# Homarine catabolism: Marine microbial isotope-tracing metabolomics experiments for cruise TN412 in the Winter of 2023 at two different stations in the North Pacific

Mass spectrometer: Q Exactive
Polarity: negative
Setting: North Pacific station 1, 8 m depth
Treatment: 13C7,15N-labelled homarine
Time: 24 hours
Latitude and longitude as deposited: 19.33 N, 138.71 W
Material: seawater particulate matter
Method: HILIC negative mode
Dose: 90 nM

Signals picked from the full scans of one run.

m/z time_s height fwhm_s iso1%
82.029 1318 9.5e4 19 -
125.035 1318 4.4e4 9 -
84.008 1318 4.1e4 76 -
111.019 1318 3.7e4 20 -
137.035 1318 3.2e4 13 -
284.268 1318 2.5e4 10 -
145.051 1319 1.2e5 11 -
120.056 1319 1.0e5 11 -
105.045 1319 1.0e5 19 -
130.040 1319 8.6e4 17 -
118.040 1319 8.0e4 9 -
90.009 1319 6.6e4 20 -
133.051 1319 5.7e4 8 -
175.062 1319 5.1e4 14 -
121.040 1319 4.8e4 35 -
157.051 1319 4.4e4 15 -
147.067 1319 3.8e4 15 -
133.040 1319 3.4e4 10 -
228.070 1320 3.0e4 10 -
134.894 1321 2.4e4 9 -
220.949 1322 3.7e4 11 -
151.039 1323 3.4e4 7 -
87.019 1323 2.6e4 36 -
102.055 1326 3.5e4 52 -
80.011 1326 3.4e4 9 -
175.062 1326 2.5e4 12 -
76.981 1326 2.5e4 10 -
212.876 1327 2.5e4 5 -
328.925 1328 3.4e4 7 -
156.939 1328 3.1e4 47 -
148.112 1328 3.1e4 25 -
87.044 1330 1.7e5 72 -
61.009 1331 3.9e4 12 -
169.098 1331 3.7e4 14 -
152.983 1332 4.3e4 5 -
138.940 1332 2.8e4 7 -
61.002 1333 1.4e5 7 -
133.032 1333 2.5e4 16 -
143.070 1334 4.1e4 20 -
97.040 1334 3.6e4 5 -
204.913 1334 2.5e4 28 -
122.035 1335 4.5e4 7 -
111.055 1336 3.2e4 5 -
111.936 1336 2.3e4 18 -
111.019 1336 2.2e4 10 -
61.017 1338 7.7e4 31 -
194.906 1339 2.2e4 10 -
226.984 1341 2.0e4 10 -
71.013 1342 3.4e4 15 -
256.891 1342 3.3e4 6 -
212.018 1342 3.3e4 34 -
194.952 1343 1.1e5 119 -
61.001 1344 2.3e5 5 -
137.035 1344 3.6e4 13 -
208.953 1344 2.8e4 9 -
156.939 1344 2.7e4 7 -
224.930 1344 2.5e4 10 -
61.027 1345 5.2e4 7 -
198.954 1345 3.6e4 27 -
238.891 1345 2.7e4 22 -
130.040 1346 3.5e4 10 -
80.011 1346 3.1e4 52 -
107.035 1347 1.2e5 9 -
131.035 1347 4.3e4 11 -
169.098 1347 3.7e4 23 -
134.035 1347 3.2e4 12 -
118.040 1347 2.9e4 8 -
256.236 1347 2.9e4 10 -
337.906 1347 2.7e4 11 -
124.051 1347 2.5e4 10 -
123.700 1347 2.4e4 15 -
99.044 1348 2.5e4 10 -
98.966 1348 2.3e4 20 -
61.009 1349 3.5e4 18 -
96.996 1349 3.5e4 11 -
171.067 1349 2.8e4 8 -
119.024 1349 2.0e4 7 -
116.958 1350 3.8e4 12 -
199.170 1350 3.4e4 62 -
93.008 1350 4.0e4 13 -
61.027 1351 5.9e4 49 -
228.070 1351 2.5e4 9 -
160.935 1353 2.8e4 12 -
211.278 1353 2.3e4 9 -
138.940 1354 2.2e4 6 -
228.932 1355 5.5e4 10 -
212.132 1355 3.6e4 79 -
80.916 1355 3.2e4 12 -
156.939 1355 2.7e4 13 -
178.975 1355 2.2e4 8 -
113.023 1356 2.4e4 18 -
276.901 1357 2.9e4 7 -
226.982 1357 2.4e4 6 -
144.975 1357 2.4e4 16 -
61.036 1358 7.5e4 27 -
148.112 1358 3.4e4 13 -
114.935 1358 3.0e4 10 -
96.976 1358 2.3e4 10 -
96.996 1358 2.2e4 6 -
65.997 1359 3.5e4 8 -
97.040 1359 2.8e4 6 -
328.926 1361 3.0e4 20 -
95.979 1362 3.4e4 72 -
228.070 1364 2.4e4 12 -
118.008 1365 1.8e5 303 -
143.915 1367 2.6e4 10 -
61.008 1368 3.0e4 11 -
123.700 1368 2.0e4 7 -
117.018 1369 4.4e4 11 -
234.933 1369 2.5e4 14 -
94.029 1369 2.1e4 12 -
103.039 1369 2.0e4 6 -
71.013 1370 2.8e4 18 -
212.975 1370 3.2e4 20 -
61.003 1371 6.8e4 22 -
102.055 1371 4.4e4 20 -
136.948 1371 2.3e4 11 -
254.932 1372 5.9e4 38 -
98.966 1372 3.0e4 30 -
156.908 1373 1.3e5 29 -
84.019 1373 2.4e4 9 -
226.983 1373 2.1e4 13 -
61.017 1374 8.6e4 10 -
148.112 1374 2.5e4 17 -
118.926 1375 3.0e4 52 -
228.940 1376 6.0e4 32 -
158.908 1376 4.8e4 18 -
116.079 1376 2.5e4 6 -
115.920 1377 2.5e4 9 -
101.035 1377 1.9e4 11 -
93.017 1377 1.8e4 7 -
160.909 1378 4.1e4 27 -
228.070 1379 3.7e4 34 -
232.950 1380 5.3e4 56 -
84.019 1380 2.9e4 5 -
149.046 1380 2.4e4 6 -
268.933 1381 5.3e4 31 -
164.939 1381 2.5e4 14 -
113.023 1381 2.2e4 10 -
238.891 1385 3.6e4 36 -
76.981 1385 3.1e4 23 -
61.037 1386 3.0e4 6 -
174.965 1386 2.5e4 19 -
294.904 1386 2.4e4 10 -
268.921 1387 3.2e4 7 -
71.013 1387 3.2e4 11 -
143.070 1387 3.1e4 13 -
122.035 1388 1.1e5 12 -
61.002 1388 1.0e5 4 -
190.943 1389 9.1e4 39 -
156.948 1389 3.4e4 15 -
190.918 1389 3.2e4 29 -
136.051 1390 1.6e5 14 -
151.039 1390 2.8e4 8 -
133.031 1390 2.2e4 9 -
168.960 1391 2.1e5 53 -
232.962 1391 3.6e4 32 -
128.034 1391 2.7e4 9 -
226.983 1391 2.6e4 10 -
334.905 1391 2.4e4 19 -
98.024 1392 1.9e5 8 -
118.040 1392 1.4e5 7 -
122.967 1392 1.3e5 22 -
108.019 1392 1.2e5 5 -
74.993 1392 1.0e5 68 -
254.944 1392 4.3e4 30 -
172.062 1392 3.7e4 6 -
165.041 1392 3.4e4 7 -
165.078 1392 2.6e4 10 -
256.236 1392 2.2e4 5 -
118.951 1392 2.0e4 7 -
212.018 1392 3.5e4 73 -
115.920 1392 2.8e4 8 -
174.067 1392 2.7e4 8 -
208.953 1393 4.1e4 38 -
178.975 1394 3.5e4 34 -
164.939 1394 3.0e4 12 -
152.983 1395 5.4e4 36 -
276.901 1395 3.0e4 17 -
192.976 1395 2.1e4 19 -
140.965 1396 5.6e4 26 -
169.098 1396 4.0e4 35 -
234.933 1396 3.7e4 28 -
194.964 1397 1.2e5 47 -
176.941 1397 6.1e4 33 -
256.891 1397 5.1e4 21 -
222.915 1398 1.6e5 42 -
96.969 1398 1.5e5 88 -
78.958 1398 6.7e4 41 -
300.905 1398 6.2e4 27 -
148.961 1398 3.9e4 15 -
212.975 1398 3.5e4 10 -
116.959 1398 3.3e4 18 -
199.170 1398 3.2e4 22 -
322.862 1398 2.9e4 9 -
61.004 1399 6.3e4 39 -
160.964 1399 5.4e4 53 -
148.112 1400 2.5e4 13 -
115.003 1400 1.9e4 11 -
61.027 1402 6.4e4 22 -
180.958 1402 5.3e4 15 -
122.967 1403 1.5e5 11 -
157.011 1403 3.8e4 55 -
204.089 1403 3.3e4 8 -
207.088 1404 3.3e4 8 -
151.039 1404 3.1e4 17 -
340.897 1404 3.0e4 11 -
88.039 1404 2.8e4 13 -
105.045 1405 2.3e5 11 -
300.917 1405 3.5e4 7 -
122.071 1405 3.2e4 8 -
199.062 1405 2.4e4 7 -
234.957 1406 5.8e4 27 -
260.937 1406 5.1e4 36 -
234.945 1406 5.0e4 24 -
115.920 1406 4.1e4 7 -
158.908 1406 2.7e4 9 -
214.082 1407 1.0e5 11 -
119.060 1407 3.2e4 9 -
216.934 1407 2.5e4 6 -
152.046 1408 1.5e5 11 -
146.024 1408 4.2e4 19 -
181.073 1408 4.0e4 9 -
246.930 1408 3.7e4 24 -
111.936 1408 3.7e4 33 -
141.066 1408 3.6e4 4 -
196.935 1408 3.1e4 21 -
98.966 1408 3.1e4 17 -
93.045 1409 3.3e4 7 -
115.029 1411 4.1e4 29 -
109.003 1411 3.4e4 5 -
117.045 1411 3.0e4 18 -
99.044 1411 2.8e4 11 -
61.027 1412 6.1e4 5 -
288.887 1412 4.8e4 14 -
173.083 1412 4.3e4 16 -
117.091 1412 4.0e4 43 -
196.072 1412 3.5e4 6 -
472.842 1412 2.4e4 8 -
88.039 1414 4.1e4 7 -
226.982 1414 2.9e4 16 -
330.891 1415 6.4e4 14 -
219.088 1415 3.4e4 10 -
103.039 1415 3.1e4 28 -
61.017 1416 6.1e4 12 -
157.011 1416 4.2e4 6 -
412.887 1416 3.4e4 10 -
438.866 1417 9.2e4 20 -
434.844 1417 7.0e4 23 -
198.078 1418 4.1e4 23 -
228.070 1418 3.5e4 7 -
95.979 1418 3.4e4 15 -
76.981 1418 2.8e4 10 -
78.918 1419 4.8e4 17 -
189.041 1419 4.1e4 14 -
184.062 1419 3.9e4 16 -
394.851 1420 8.5e4 23 -
117.019 1420 5.3e4 10 -
432.857 1420 4.5e4 16 -
96.996 1420 4.0e4 42 -
383.873 1421 6.1e4 13 -
416.859 1421 4.8e4 9 -
396.875 1421 4.6e4 9 -
158.046 1421 3.7e4 8 -
161.083 1421 3.7e4 12 -
479.836 1421 3.2e4 7 -
127.050 1422 1.6e5 21 -
291.896 1422 1.2e5 17 -
240.950 1422 4.6e4 17 -
99.055 1422 4.1e4 14 -
449.846 1422 3.4e4 6 -
500.816 1423 5.6e4 18 -
126.038 1423 3.4e4 5 -
364.874 1424 1.0e5 9 -
544.830 1424 3.6e4 4 -
397.860 1425 9.4e4 12 -
478.858 1425 6.7e4 21 -
88.039 1425 4.5e4 8 -
398.872 1425 3.5e4 11 -
115.003 1425 3.2e4 9 -
118.926 1425 2.6e4 4 -
366.885 1426 8.8e4 11 -
505.834 1426 7.8e4 6 -
346.889 1426 7.3e4 9 -
450.842 1426 6.9e4 11 -
160.964 1426 4.3e4 5 -
311.892 1427 1.1e5 8 -
485.839 1427 9.4e4 9 -
399.871 1427 9.3e4 11 -
503.824 1427 5.8e4 9 -
408.855 1427 5.3e4 7 -
344.878 1428 1.0e5 19 -
452.853 1428 1.0e5 12 -
439.864 1428 8.0e4 7 -
386.881 1428 7.6e4 15 -
101.060 1429 2.2e5 70 -
91.021 1429 2.1e5 142 -
100.003 1429 1.6e5 14 -
417.856 1429 1.1e5 13 -
80.916 1429 6.8e4 12 -
143.070 1429 5.0e4 17 -
117.045 1429 5.0e4 17 -
135.067 1429 4.1e4 31 -
142.061 1429 4.1e4 17 -
138.038 1429 3.1e4 7 -
96.959 1430 1.8e5 6 -
184.007 1430 9.0e4 27 -
558.817 1430 8.0e4 6 -
419.867 1430 7.0e4 19 -
219.088 1430 6.3e4 8 -
142.040 1430 5.6e4 7 -
203.093 1430 4.9e4 11 -
470.838 1430 4.8e4 10 -
153.041 1430 3.8e4 4 -
141.001 1431 9.6e4 11 -
102.055 1431 6.7e4 28 -
206.057 1431 6.5e4 7 -
207.088 1431 6.2e4 14 -
108.039 1431 5.5e4 19 -
162.078 1431 5.5e4 17 -
199.062 1431 5.4e4 11 -
96.044 1431 5.2e4 11 -
165.030 1431 4.1e4 13 -
128.046 1431 3.7e4 16 -
73.028 1431 2.4e5 57 -
156.041 1431 8.0e4 19 -
129.055 1431 6.7e4 41 -
90.019 1431 5.2e4 5 -
109.941 1431 4.9e4 6 -
176.057 1432 7.8e4 6 -
99.027 1432 6.8e4 12 -
117.091 1432 5.4e4 10 -
212.131 1432 4.2e4 6 -
134.985 1434 1.5e5 17 -
61.004 1434 8.4e4 8 -
844.723 1434 7.8e4 5 -
138.019 1434 7.4e4 11 -
171.138 1434 7.2e4 37 -
119.060 1434 6.2e4 16 -
92.013 1434 6.0e4 8 -
176.046 1435 2.1e5 23 -
200.957 1435 1.8e5 19 -
126.019 1435 1.3e5 14 -
108.056 1435 1.2e5 15 -
201.078 1435 1.0e5 10 -
146.072 1435 9.3e4 13 -
159.030 1435 9.0e4 9 -
210.059 1435 8.1e4 42 -
228.089 1435 6.6e4 16 -
135.038 1435 6.1e4 19 -
185.046 1435 4.8e4 12 -
173.046 1436 2.0e5 21 -
151.050 1436 2.0e5 13 -
137.046 1436 1.8e5 17 -
163.051 1436 7.1e4 10 -
202.073 1437 2.1e5 9 -
171.067 1437 1.8e5 28 -
182.057 1437 1.6e5 13 -
190.073 1437 1.5e5 8 -
123.030 1437 1.4e5 11 -
194.057 1437 1.4e5 8 -
173.082 1437 1.2e5 11 -
162.030 1437 1.2e5 13 -
189.041 1437 1.2e5 4 -
232.084 1437 1.1e5 5 -
216.089 1437 1.1e5 11 -
101.023 1438 2.0e5 16 -
306.922 1438 1.6e5 8 -
222.915 1438 1.6e5 8 -
438.866 1438 9.8e4 5 -
88.003 1438 9.4e4 7 -
129.091 1439 1.5e5 34 -
115.039 1439 1.5e5 57 -
89.023 1439 1.3e5 7 -
155.045 1440 2.2e5 11 -
147.067 1440 2.2e5 11 -
115.014 1440 1.8e5 12 -
104.024 1440 1.8e5 16 -
112.003 1440 1.8e5 6 -
61.998 1440 1.6e5 8 -
203.057 1440 1.4e5 13 -
143.045 1440 1.3e5 13 -
137.054 1440 1.2e5 14 -
128.034 1440 9.6e4 18 -
85.040 1441 2.2e5 19 -
100.039 1441 1.9e5 10 -
397.861 1441 1.4e5 7 -
89.013 1442 1.8e5 17 -
332.901 1442 1.3e5 10 -
61.036 1442 1.3e5 10 -
372.894 1443 2.2e5 11 -
102.019 1443 2.0e5 18 -
450.842 1443 1.8e5 9 -
116.034 1443 1.5e5 7 -
558.817 1443 1.4e5 6 -
143.107 1444 2.1e5 67 -
452.853 1444 2.0e5 8 -
157.051 1444 2.1e5 20 -
505.834 1444 2.0e5 4 -
129.030 1445 2.3e5 19 -
